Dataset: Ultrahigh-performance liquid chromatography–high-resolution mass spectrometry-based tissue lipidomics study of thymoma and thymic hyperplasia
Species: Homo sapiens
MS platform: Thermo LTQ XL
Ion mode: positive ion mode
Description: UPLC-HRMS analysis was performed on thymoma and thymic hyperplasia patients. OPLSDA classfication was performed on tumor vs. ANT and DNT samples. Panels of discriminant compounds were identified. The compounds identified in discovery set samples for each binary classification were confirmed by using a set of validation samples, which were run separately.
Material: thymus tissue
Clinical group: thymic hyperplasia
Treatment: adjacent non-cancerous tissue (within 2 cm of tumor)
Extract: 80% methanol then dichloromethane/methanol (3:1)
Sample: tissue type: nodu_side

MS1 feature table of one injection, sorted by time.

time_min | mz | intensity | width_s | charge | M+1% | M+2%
15.58 | 112.147 | 1.4e4 | 5 | - | - | -
15.58 | 1031.283 | 9.6e3 | 6 | 1 | 58 | 68
15.58 | 112.258 | 9.3e3 | 4 | - | - | -
15.58 | 982.243 | 9.3e3 | 7 | - | - | -
15.58 | 1036.336 | 5.6e3 | 5 | - | - | -
15.58 | 981.185 | 4.6e3 | 5 | - | - | -
15.58 | 906.784 | 4.1e3 | 8 | - | - | -
15.60 | 843.728 | 6.1e4 | 10 | 1 | 45 | 12
15.60 | 981.317 | 9.2e3 | 6 | 1 | 92 | -
15.60 | 1037.335 | 6.3e3 | 5 | 1 | 83 | -
15.60 | 1022.302 | 5.9e3 | 7 | 1 | 101 | 73
15.60 | 794.741 | 4.3e3 | 30 | - | - | -
15.61 | 744.650 | 1.7e4 | 11 | 1 | 41 | -
15.61 | 378.999 | 8.5e3 | 56 | - | - | -
15.61 | 899.726 | 5.2e3 | 7 | - | - | -
15.61 | 686.617 | 4.5e3 | 14 | - | - | -
15.61 | 632.631 | 4.0e3 | 8 | - | - | -
15.63 | 762.659 | 6.3e4 | 10 | 1 | 45 | -
15.63 | 695.700 | 1.5e4 | 7 | 1 | 48 | -
15.63 | 699.593 | 1.3e4 | 15 | 1 | 38 | -
15.63 | 238.094 | 1.1e4 | 25 | - | - | -
15.63 | 196.812 | 8.6e3 | 6 | - | - | -
15.63 | 714.649 | 7.3e3 | 12 | - | - | -
15.63 | 898.722 | 5.3e3 | 13 | - | - | -
15.65 | 788.674 | 5.9e4 | 8 | 1 | 42 | -
15.65 | 560.574 | 1.4e4 | 8 | 1 | 40 | -
15.65 | 824.731 | 8.1e3 | 14 | 1 | 47 | -
15.65 | 895.733 | 8.0e3 | 10 | - | - | -
15.65 | 268.299 | 7.8e3 | 7 | - | - | -
15.65 | 808.700 | 7.0e3 | 34 | 1 | 55 | -
15.65 | 429.163 | 4.4e3 | 9 | - | - | -
15.65 | 676.658 | 3.8e3 | 14 | - | - | -
15.66 | 830.660 | 2.0e4 | 7 | 1 | 59 | -
15.66 | 665.689 | 7.1e3 | 6 | 1 | 52 | -
15.66 | 534.559 | 4.8e3 | 5 | - | - | -
15.66 | 198.682 | 3.8e3 | 13 | - | - | -
15.68 | 842.721 | 5.0e4 | 6 | - | - | -
15.68 | 814.690 | 4.6e4 | 6 | - | - | -
15.68 | 865.766 | 2.5e4 | 24 | - | - | -
15.68 | 938.835 | 6.0e3 | 8 | 1 | 74 | -
15.70 | 834.716 | 2.3e4 | 7 | 1 | 54 | -
15.70 | 806.684 | 1.3e4 | 6 | 1 | 51 | -
15.70 | 832.699 | 6.5e3 | 9 | 1 | 47 | -
15.70 | 910.805 | 5.3e3 | 9 | 1 | 74 | -
15.70 | 698.627 | 5.3e3 | 16 | - | - | -
15.70 | 104.982 | 4.9e3 | 9 | - | - | -
15.70 | 964.851 | 4.4e3 | 11 | 1 | 92 | -
15.70 | 100.075 | 4.1e3 | 48 | - | - | -
15.71 | 860.731 | 1.2e4 | 8 | - | - | -
15.71 | 753.677 | 8.6e3 | 11 | 1 | 22 | -
15.71 | 102.128 | 8.4e3 | 17 | - | - | -
15.71 | 760.861 | 5.1e3 | 10 | 1 | 55 | -
15.71 | 896.735 | 3.9e3 | 13 | - | - | -
15.73 | 102.092 | 1.8e4 | 12 | - | - | -
15.73 | 724.642 | 1.5e4 | 11 | 1 | 38 | -
15.73 | 102.203 | 7.0e3 | 7 | - | - | -
15.73 | 850.747 | 5.0e3 | 42 | - | - | -
15.73 | 312.016 | 4.7e3 | 59 | - | - | -
15.75 | 101.868 | 1.0e4 | 12 | - | - | -
15.75 | 196.808 | 7.1e3 | 4 | - | - | -
15.75 | 970.840 | 6.8e3 | 30 | 1 | 82 | -
15.75 | 921.747 | 4.8e3 | 19 | - | - | -
15.77 | 750.658 | 2.2e4 | 13 | 1 | 40 | -
15.77 | 779.693 | 1.2e4 | 11 | 1 | 30 | -
15.77 | 878.778 | 6.0e3 | 18 | - | - | -
15.77 | 1009.790 | 5.9e3 | 9 | 1 | 58 | -
15.77 | 118.122 | 3.9e3 | 42 | - | - | -
15.78 | 868.738 | 6.8e4 | 7 | 1 | 47 | 13
15.78 | 840.706 | 5.8e4 | 7 | 1 | 53 | 7
15.78 | 904.793 | 6.5e3 | 20 | 1 | 59 | -
15.78 | 906.810 | 5.0e3 | 9 | - | - | -
15.78 | 240.180 | 4.2e3 | 91 | - | - | -
15.80 | 932.824 | 4.4e3 | 21 | - | - | -
15.82 | 324.216 | 6.4e4 | 73 | 1 | 16 | -
15.82 | 757.631 | 5.1e3 | 25 | - | - | -
15.82 | 652.657 | 3.9e3 | 10 | - | - | -
15.84 | 145.169 | 6.8e4 | 94 | - | - | -
15.84 | 102.421 | 1.7e4 | 3 | - | - | -
15.84 | 776.674 | 9.7e3 | 15 | - | - | -
15.84 | 897.691 | 9.0e3 | 6 | 1 | 73 | -
15.84 | 752.557 | 7.6e3 | 8 | 1 | 46 | -
15.84 | 664.658 | 6.2e3 | 9 | - | - | -
15.85 | 948.339 | 2.5e4 | 7 | 1 | 84 | 54
15.85 | 925.302 | 8.5e3 | 9 | - | - | -
15.85 | 198.688 | 6.4e3 | 29 | - | - | -
15.85 | 913.665 | 5.3e3 | 6 | 1 | 64 | -
15.85 | 858.729 | 4.6e3 | 9 | - | - | -
15.85 | 918.786 | 4.2e3 | 10 | - | - | -
15.87 | 920.847 | 8.2e3 | 4 | - | - | -
15.87 | 802.689 | 7.6e3 | 22 | 1 | 80 | -
15.87 | 942.751 | 6.3e3 | 9 | 1 | 64 | -
15.87 | 970.784 | 4.9e3 | 10 | - | - | -
15.87 | 921.802 | 4.6e3 | 8 | - | - | -
15.87 | 112.075 | 3.9e3 | 38 | - | - | -
15.89 | 117.479 | 5.2e4 | 5 | - | - | -
15.89 | 866.779 | 3.8e4 | 9 | 1 | 59 | 19
15.89 | 1179.825 | 1.5e4 | 11 | 1 | 66 | 30
15.89 | 728.557 | 1.1e4 | 9 | 1 | 39 | -
15.89 | 120.260 | 1.1e4 | 5 | - | - | -
15.89 | 1055.244 | 9.0e3 | 5 | 1 | 92 | 58
15.89 | 1106.303 | 7.6e3 | 6 | 1 | 68 | 40
15.89 | 742.679 | 7.3e3 | 10 | - | - | -
15.89 | 777.676 | 6.4e3 | 12 | - | - | -
15.89 | 1105.302 | 6.2e3 | 5 | - | - | -
15.89 | 1110.356 | 6.0e3 | 5 | 1 | 75 | 60
15.89 | 1095.319 | 4.7e3 | 6 | - | - | -
15.89 | 429.197 | 4.4e3 | 9 | - | - | -
15.89 | 871.740 | 4.2e3 | 12 | - | - | -
15.89 | 1009.826 | 3.8e3 | 21 | - | - | -
15.90 | 897.750 | 7.2e3 | 8 | 1 | 60 | -
15.90 | 1096.319 | 6.9e3 | 5 | 1 | 81 | 65
15.92 | 923.841 | 1.1e4 | 17 | - | - | -
15.92 | 743.615 | 6.1e3 | 26 | - | - | -
15.92 | 144.065 | 5.0e3 | 46 | - | - | -
15.92 | 696.647 | 4.3e3 | 13 | - | - | -
15.94 | 712.644 | 5.9e4 | 9 | 1 | 32 | -
15.94 | 196.809 | 8.8e3 | 11 | - | - | -
15.94 | 861.872 | 7.0e3 | 7 | 1 | 57 | -
15.96 | 630.616 | 1.1e4 | 29 | 1 | 47 | -
15.96 | 900.739 | 6.5e3 | 7 | 1 | 69 | -
15.96 | 972.855 | 6.3e3 | 15 | 1 | 76 | -
15.96 | 874.722 | 4.4e3 | 9 | - | - | -
15.97 | 196.807 | 9.2e3 | 11 | - | - | -
15.97 | 878.757 | 6.7e3 | 5 | 1 | 51 | -
15.97 | 769.629 | 5.9e3 | 8 | 1 | 50 | -
15.99 | 130.158 | 1.9e4 | 46 | - | - | -
15.99 | 908.768 | 6.5e3 | 5 | - | - | -
15.99 | 795.644 | 5.8e3 | 10 | - | - | -
15.99 | 137.045 | 5.6e3 | 11 | - | - | -
16.01 | 972.798 | 1.0e4 | 6 | - | - | -
16.01 | 136.061 | 5.5e3 | 80 | - | - | -
16.01 | 880.737 | 3.9e3 | 6 | - | - | -
16.02 | 821.661 | 6.7e3 | 8 | 1 | 47 | -
16.04 | 918.753 | 3.8e4 | 7 | 1 | 51 | -
16.04 | 946.784 | 3.2e4 | 8 | 1 | 62 | 25
16.04 | 1061.822 | 1.1e4 | 8 | 1 | 86 | -
16.04 | 678.673 | 5.0e3 | 11 | 1 | 53 | -
16.04 | 185.164 | 4.0e3 | 25 | - | - | -
16.06 | 726.658 | 1.2e4 | 14 | 1 | 44 | -
16.06 | 847.675 | 8.6e3 | 7 | 1 | 72 | -
16.06 | 195.122 | 5.7e3 | 9 | - | - | -
16.06 | 588.605 | 3.7e3 | 7 | - | - | -
16.08 | 1011.807 | 8.3e3 | 7 | 1 | 64 | -
16.08 | 863.649 | 5.5e3 | 6 | 1 | 46 | -
16.08 | 191.085 | 3.8e3 | 40 | - | - | -
16.09 | 113.107 | 4.2e4 | 36 | - | - | -
16.09 | 782.710 | 5.4e3 | 16 | - | - | -
16.09 | 890.670 | 4.3e3 | 11 | - | - | -
16.11 | 752.674 | 4.7e4 | 13 | 1 | 37 | -
16.11 | 1037.822 | 1.6e4 | 8 | 1 | 66 | 17
16.13 | 880.715 | 9.2e3 | 7 | 1 | 73 | -
16.13 | 908.745 | 7.6e3 | 7 | - | - | -
16.13 | 304.299 | 3.7e3 | 86 | - | - | -
16.15 | 102.645 | 4.8e4 | 8 | - | - | -
16.15 | 102.756 | 9.5e3 | 6 | - | - | -
16.15 | 897.810 | 4.0e3 | 5 | - | - | -
16.16 | 125.370 | 4.8e4 | 5 | - | - | -
16.16 | 899.707 | 3.1e4 | 8 | 1 | 46 | 14
16.16 | 125.704 | 2.9e4 | 5 | - | - | -
16.16 | 1022.357 | 1.8e4 | 9 | 1 | 92 | 70
16.16 | 915.681 | 1.4e4 | 8 | 1 | 61 | 32
16.16 | 899.776 | 1.3e4 | 10 | - | - | -
16.16 | 196.803 | 1.1e4 | 15 | - | - | -
16.16 | 889.665 | 7.7e3 | 11 | - | - | -
16.16 | 936.778 | 3.8e3 | 4 | - | - | -
16.18 | 125.482 | 5.2e4 | 5 | - | - | -
16.18 | 125.593 | 5.1e4 | 5 | - | - | -
16.18 | 944.766 | 2.1e4 | 7 | 1 | 61 | -
16.18 | 873.691 | 1.4e4 | 12 | 1 | 77 | 18
16.18 | 1179.322 | 6.1e3 | 3 | 1 | 72 | 86
16.18 | 730.572 | 4.9e3 | 9 | 1 | 44 | -
16.18 | 1186.377 | 4.6e3 | 4 | - | - | -
16.18 | 1129.275 | 4.2e3 | 5 | 1 | 94 | -
16.18 | 1185.377 | 3.7e3 | 6 | - | - | -
16.18 | 1171.335 | 3.7e3 | 6 | - | - | -
16.19 | 829.704 | 1.8e4 | 6 | 1 | 60 | -
16.19 | 972.798 | 9.9e3 | 9 | 1 | 72 | -
16.19 | 802.761 | 7.1e3 | 8 | 1 | 50 | -
16.19 | 847.820 | 5.4e3 | 7 | 1 | 81 | -
16.19 | 884.752 | 5.2e3 | 29 | 1 | 50 | 46
16.19 | 429.193 | 4.1e3 | 15 | - | - | -
16.21 | 778.690 | 6.7e4 | 13 | 1 | 46 | -
16.21 | 198.689 | 6.7e3 | 12 | - | - | -
16.21 | 808.724 | 6.0e3 | 10 | - | - | -
16.21 | 794.741 | 5.5e3 | 16 | - | - | -
16.21 | 318.943 | 4.5e3 | 89 | - | - | -
16.23 | 922.839 | 7.0e4 | 6 | 1 | 55 | 14
16.23 | 806.722 | 6.0e4 | 10 | - | - | -
16.23 | 894.808 | 4.3e4 | 6 | 1 | 56 | 16
16.23 | 948.855 | 4.2e4 | 7 | 1 | 65 | 19
16.23 | 1181.842 | 5.4e3 | 9 | 1 | 70 | -
16.23 | 724.715 | 4.7e3 | 5 | - | - | -
16.23 | 834.739 | 4.6e3 | 12 | - | - | -
16.25 | 832.737 | 3.8e4 | 9 | - | - | -
16.25 | 804.706 | 3.4e4 | 15 | 1 | 55 | -
16.25 | 830.721 | 1.2e4 | 15 | 1 | 60 | -
16.25 | 859.754 | 1.0e4 | 5 | - | - | -
16.25 | 464.371 | 4.7e3 | 66 | - | - | -
16.25 | 550.626 | 4.4e3 | 9 | - | - | -
16.26 | 856.736 | 1.9e4 | 8 | 1 | 76 | -
